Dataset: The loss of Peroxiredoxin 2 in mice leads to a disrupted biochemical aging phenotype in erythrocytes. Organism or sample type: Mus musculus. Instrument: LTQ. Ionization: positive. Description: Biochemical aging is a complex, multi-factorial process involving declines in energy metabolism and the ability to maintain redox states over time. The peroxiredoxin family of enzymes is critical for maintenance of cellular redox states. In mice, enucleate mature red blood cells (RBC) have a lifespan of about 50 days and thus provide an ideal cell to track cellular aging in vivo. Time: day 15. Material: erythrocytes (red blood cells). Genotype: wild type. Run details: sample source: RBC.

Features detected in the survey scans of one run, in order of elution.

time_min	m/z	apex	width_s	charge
5.88	274.1	1.5e4	5	-
5.88	328.2	1.4e4	5	-
5.88	311.3	1.3e4	10	-
5.88	878.4	1.2e4	7	-
5.88	704.4	9.8e3	3	-
5.88	252.2	9.4e3	4	-
5.89	449.3	6.1e4	3	-
5.89	404.6	3.1e4	4	-
5.89	497.6	2.6e4	2	-
5.89	801.4	2.5e4	3	-
5.89	519.9	2.1e4	3	-
5.89	492.5	1.9e4	2	-
5.89	625.7	1.7e4	3	-
5.89	464.1	1.4e4	6	-
5.89	423.2	1.2e4	9	-
5.89	911.7	1.2e4	3	-
5.89	344.4	1.1e4	5	-
5.90	794.9	6.8e4	2	-
5.90	405.8	5.0e4	3	-
5.90	761.5	4.2e4	7	-
5.90	409.2	4.1e4	3	-
5.90	405.0	3.6e4	3	-
5.90	824.9	2.9e4	5	-
5.90	503.4	2.6e4	5	1
5.90	513.3	1.9e4	3	-
5.90	859.7	1.5e4	7	-
5.90	622.7	1.2e4	3	-
5.91	406.5	6.2e4	4	-
5.91	770.5	3.5e4	8	-
5.91	491.5	3.4e4	2	-
5.91	182.1	2.5e4	6	-
5.91	860.3	2.2e4	4	-
5.91	613.7	1.2e4	3	-
5.91	388.2	4.8e4	2	-
5.91	387.5	4.1e4	2	-
5.91	184.2	3.3e4	15	-
5.91	389.2	3.1e4	2	-
5.91	777.7	2.7e4	2	-
5.91	929.6	1.7e4	3	-
5.91	489.5	1.6e4	2	-
5.91	920.6	1.3e4	2	-
5.91	625.0	1.3e4	2	-
5.91	776.9	1.2e4	3	-
5.91	645.3	1.2e4	3	-
5.92	205.0	6.5e4	17	-
5.92	189.2	2.2e4	7	-
5.92	370.9	2.0e4	2	-
5.93	435.5	2.0e4	4	-
5.93	896.6	2.0e4	4	-
5.93	600.3	1.2e4	11	-
5.93	322.4	1.2e4	4	-
5.93	345.4	1.0e4	2	-
5.93	210.1	4.2e4	15	-
5.93	822.5	3.6e4	1	1
5.93	431.3	3.2e4	2	1
5.93	336.7	2.4e4	4	-
5.93	104.2	2.0e4	4	-
5.93	547.5	1.6e4	4	-
5.93	429.2	1.6e4	3	-
5.93	375.3	1.4e4	3	-
5.93	447.3	1.3e4	3	-
5.93	403.3	1.3e4	2	-
5.93	309.1	1.2e4	4	-
5.93	685.3	1.0e4	4	-
5.93	494.2	9.5e3	3	-
5.93	264.2	9.4e3	5	-
5.94	843.8	2.7e4	1	-
5.94	897.7	2.1e4	2	-
5.94	866.5	1.8e4	2	-
5.94	834.6	1.7e4	3	-
5.94	861.2	1.6e4	4	1
5.94	376.2	1.3e4	4	-
5.94	903.0	1.3e4	5	-
5.94	849.4	1.0e4	2	-
5.95	716.3	6.6e4	4	1
5.95	826.5	5.9e4	2	-
5.95	407.5	4.1e4	6	-
5.95	200.1	4.0e4	7	-
5.95	433.4	2.1e4	2	1
5.95	546.4	1.8e4	2	-
5.95	644.7	1.6e4	3	-
5.95	925.4	1.6e4	2	-
5.95	814.6	1.4e4	2	-
5.95	650.5	1.4e4	6	-
5.95	461.5	1.0e4	3	-
5.95	852.4	9.8e3	7	-
5.95	443.3	9.6e3	2	-
5.95	197.1	3.7e4	16	-
5.95	955.4	2.1e4	3	1
5.95	382.2	2.0e4	4	-
5.95	268.2	1.7e4	4	-
5.95	984.7	1.7e4	5	-
5.95	637.7	1.6e4	4	-
5.95	221.1	1.4e4	10	-
5.95	548.4	1.2e4	3	-
5.95	610.2	1.1e4	3	-
5.95	369.4	1.1e4	2	-
5.96	858.5	2.4e4	4	-
5.96	643.1	2.0e4	3	1
5.96	662.6	1.8e4	3	-
